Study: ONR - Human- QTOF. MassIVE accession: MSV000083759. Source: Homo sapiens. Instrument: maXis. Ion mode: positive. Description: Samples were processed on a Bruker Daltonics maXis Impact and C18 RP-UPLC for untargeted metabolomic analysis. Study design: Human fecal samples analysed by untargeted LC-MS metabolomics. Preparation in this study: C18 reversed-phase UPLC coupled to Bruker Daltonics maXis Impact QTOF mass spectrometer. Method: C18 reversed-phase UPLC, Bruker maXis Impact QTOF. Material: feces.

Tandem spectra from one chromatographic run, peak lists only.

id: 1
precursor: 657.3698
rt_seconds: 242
msms:
  657.370: 999
  657.713: 14
  657.802: 9

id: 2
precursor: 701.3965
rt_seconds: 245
msms:
  701.398: 999
  701.751: 15
  701.844: 9

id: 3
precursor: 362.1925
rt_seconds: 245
msms:
  89.060: 88
  133.086: 69
  189.045: 52
  207.056: 54
  233.071: 70
  277.097: 50
  359.184: 48
  359.685: 139
  360.186: 41
  362.192: 999

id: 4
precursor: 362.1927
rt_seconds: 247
msms:
  89.060: 95
  133.086: 75
  189.045: 46
  207.055: 44
  233.070: 81
  251.083: 48
  275.140: 55
  277.099: 44
  359.684: 101
  362.192: 999

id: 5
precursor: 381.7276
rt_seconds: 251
msms:
  89.060: 994
  103.039: 781
  133.086: 999
  177.113: 438
  189.044: 503
  233.071: 588
  251.082: 440
  260.153: 425
  277.097: 583
  359.185: 623

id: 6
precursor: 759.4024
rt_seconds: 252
msms:
  141.056: 5
  155.072: 20
  159.065: 5
  303.174: 5
  701.395: 10
  759.402: 999

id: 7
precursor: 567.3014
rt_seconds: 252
msms:
  89.061: 7
  133.087: 11
  135.021: 14
  153.031: 6
  155.071: 8
  403.208: 14
  507.282: 9
  565.290: 12
  565.377: 8
  567.301: 999

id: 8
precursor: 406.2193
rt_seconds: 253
msms:
  89.060: 48
  133.087: 43
  144.077: 12
  177.113: 23
  189.044: 11
  233.071: 18
  277.097: 17
  403.211: 27
  403.712: 47
  406.219: 999

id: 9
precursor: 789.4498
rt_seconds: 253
msms:
  155.071: 7
  789.450: 999

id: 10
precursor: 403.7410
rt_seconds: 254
msms:
  89.060: 999
  133.087: 995
  177.112: 590
  189.045: 292
  218.099: 313
  233.071: 544
  240.113: 305
  251.083: 301
  277.097: 476
  381.198: 335

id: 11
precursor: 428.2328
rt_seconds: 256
msms:
  89.060: 36
  133.087: 36
  144.077: 9
  177.113: 23
  233.071: 14
  277.098: 11
  425.224: 47
  425.726: 44
  426.226: 13
  428.233: 999

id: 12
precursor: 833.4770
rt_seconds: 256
msms:
  833.476: 999

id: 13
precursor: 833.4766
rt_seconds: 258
msms:
  99.044: 7
  141.056: 12
  155.071: 41
  159.065: 13
  173.081: 7
  191.092: 9
  361.173: 7
  831.388: 11
  831.462: 8
  833.476: 999

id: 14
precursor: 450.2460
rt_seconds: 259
msms:
  89.060: 27
  133.086: 28
  144.077: 10
  177.113: 19
  233.071: 9
  277.097: 7
  447.237: 60
  447.739: 37
  448.240: 13
  450.246: 999

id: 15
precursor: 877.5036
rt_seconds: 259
msms:
  133.087: 8
  877.503: 999

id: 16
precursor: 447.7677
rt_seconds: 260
msms:
  89.060: 999
  133.086: 927
  144.078: 248
  166.091: 218
  177.113: 666
  221.139: 177
  233.072: 247
  240.113: 209
  277.098: 287
  425.225: 280

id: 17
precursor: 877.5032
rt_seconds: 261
msms:
  127.076: 11
  155.072: 51
  173.080: 16
  180.104: 11
  219.138: 9
  303.192: 10
  319.165: 15
  875.379: 10
  875.475: 15
  877.502: 999

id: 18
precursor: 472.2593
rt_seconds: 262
msms:
  89.060: 25
  133.086: 34
  144.078: 11
  166.090: 9
  177.113: 16
  277.097: 6
  469.250: 40
  469.753: 30
  470.252: 12
  472.259: 999

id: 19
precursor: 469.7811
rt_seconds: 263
msms:
  89.060: 149
  133.086: 178
  144.078: 48
  166.089: 42
  177.113: 102
  285.162: 171
  343.168: 201
  344.175: 999
  345.179: 231
  468.252: 139

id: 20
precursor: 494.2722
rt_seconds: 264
msms:
  89.060: 14
  133.087: 23
  144.078: 10
  177.113: 13
  491.264: 31
  491.765: 22
  492.265: 9
  494.272: 999

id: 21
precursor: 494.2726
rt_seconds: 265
msms:
  89.060: 18
  133.086: 26
  144.078: 9
  166.089: 5
  177.113: 14
  396.328: 5
  491.264: 33
  491.766: 25
  492.265: 10
  494.272: 999

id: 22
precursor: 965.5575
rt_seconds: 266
msms:
  99.043: 15
  111.045: 15
  127.077: 16
  141.056: 34
  155.071: 221
  156.075: 18
  173.081: 42
  191.094: 34
  205.108: 41
  965.557: 999

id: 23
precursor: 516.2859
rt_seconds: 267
msms:
  89.060: 14
  133.087: 19
  144.078: 9
  166.091: 6
  177.113: 12
  398.345: 5
  513.278: 27
  513.779: 19
  514.281: 9
  516.286: 999

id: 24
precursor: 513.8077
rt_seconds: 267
msms:
  89.060: 673
  133.087: 999
  144.078: 395
  166.090: 285
  177.114: 636
  188.104: 129
  221.139: 153
  277.097: 109
  357.184: 144
  512.253: 202

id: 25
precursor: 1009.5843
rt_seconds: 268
msms:
  133.087: 8
  155.071: 15
  173.082: 6
  1005.445: 63
  1006.446: 82
  1007.453: 37
  1009.584: 999

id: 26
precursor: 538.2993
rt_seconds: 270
msms:
  89.060: 15
  133.086: 20
  144.077: 9
  177.113: 12
  535.291: 21
  535.791: 14
  536.295: 7
  538.299: 999

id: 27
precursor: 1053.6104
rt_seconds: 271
msms:
  155.071: 86
  173.081: 25
  191.092: 24
  205.107: 14
  219.137: 17
  303.176: 17
  321.184: 17
  343.164: 15
  1049.936: 19
  1053.609: 999

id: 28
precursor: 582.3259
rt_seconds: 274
msms:
  89.060: 12
  133.087: 17
  144.077: 9
  166.091: 8
  177.113: 11
  579.317: 20
  579.820: 11
  580.318: 6
  582.326: 999

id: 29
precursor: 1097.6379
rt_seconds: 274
msms:
  95.049: 89
  97.064: 62
  141.054: 164
  155.071: 779
  159.066: 124
  173.082: 254
  177.077: 69
  191.094: 139
  205.109: 188
  1097.638: 999

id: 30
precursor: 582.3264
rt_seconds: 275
msms:
  89.060: 15
  133.087: 19
  144.078: 11
  166.091: 8
  177.113: 13
  579.316: 21
  579.819: 12
  580.322: 6
  582.326: 999
